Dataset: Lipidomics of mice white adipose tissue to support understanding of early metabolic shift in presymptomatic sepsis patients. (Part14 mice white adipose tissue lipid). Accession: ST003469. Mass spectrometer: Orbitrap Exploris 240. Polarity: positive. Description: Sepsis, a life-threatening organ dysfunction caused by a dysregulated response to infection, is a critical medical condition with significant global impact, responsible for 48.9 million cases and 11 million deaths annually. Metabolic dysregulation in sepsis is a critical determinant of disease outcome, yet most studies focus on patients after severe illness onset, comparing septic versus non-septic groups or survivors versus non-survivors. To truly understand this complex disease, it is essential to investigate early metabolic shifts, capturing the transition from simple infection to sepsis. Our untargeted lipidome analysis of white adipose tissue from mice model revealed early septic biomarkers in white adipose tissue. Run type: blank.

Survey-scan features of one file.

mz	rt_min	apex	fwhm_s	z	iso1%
952.703	18.80	6.0e4	7	-	-
834.615	18.80	5.3e4	12	-	-
675.509	18.80	5.2e4	4	-	-
856.637	18.81	1.1e5	19	-	-
927.690	18.81	7.5e4	7	-	-
1076.766	18.81	6.8e4	4	-	-
825.604	18.81	5.5e4	11	-	-
573.359	18.81	5.4e4	4	-	-
447.904	18.81	4.8e4	12	-	-
836.623	18.83	8.5e4	29	-	-
840.625	18.83	8.5e4	39	-	-
1024.621	18.83	8.4e4	239	-	-
815.597	18.83	7.9e4	7	-	-
425.364	18.83	6.9e4	58	-	-
439.382	18.83	6.7e4	53	-	-
1072.797	18.83	6.1e4	5	-	-
675.759	18.83	5.7e4	5	-	-
833.606	18.83	5.5e4	16	-	-
740.887	18.83	5.0e4	10	-	-
772.567	18.84	9.7e4	11	-	-
551.346	18.84	6.8e4	12	-	-
956.708	18.84	6.3e4	16	-	-
768.564	18.84	6.0e4	3	-	-
732.447	18.84	5.8e4	88	-	-
617.385	18.84	4.7e4	6	-	-
661.496	18.85	9.3e4	28	-	-
624.237	18.85	6.3e4	72	-	-
665.461	18.85	6.3e4	94	-	-
920.558	18.85	6.1e4	8	-	-
637.470	18.85	5.3e4	6	-	-
571.429	18.85	4.7e4	3	-	-
1130.836	18.86	7.5e4	6	-	-
914.679	18.86	7.0e4	18	-	-
710.521	18.86	5.8e4	4	-	-
652.412	18.86	4.9e4	11	-	-
983.716	18.86	4.9e4	14	-	-
953.582	18.86	4.7e4	18	-	-
767.562	18.87	1.3e5	9	-	-
793.580	18.87	8.8e4	10	-	-
800.716	18.87	7.1e4	10	-	-
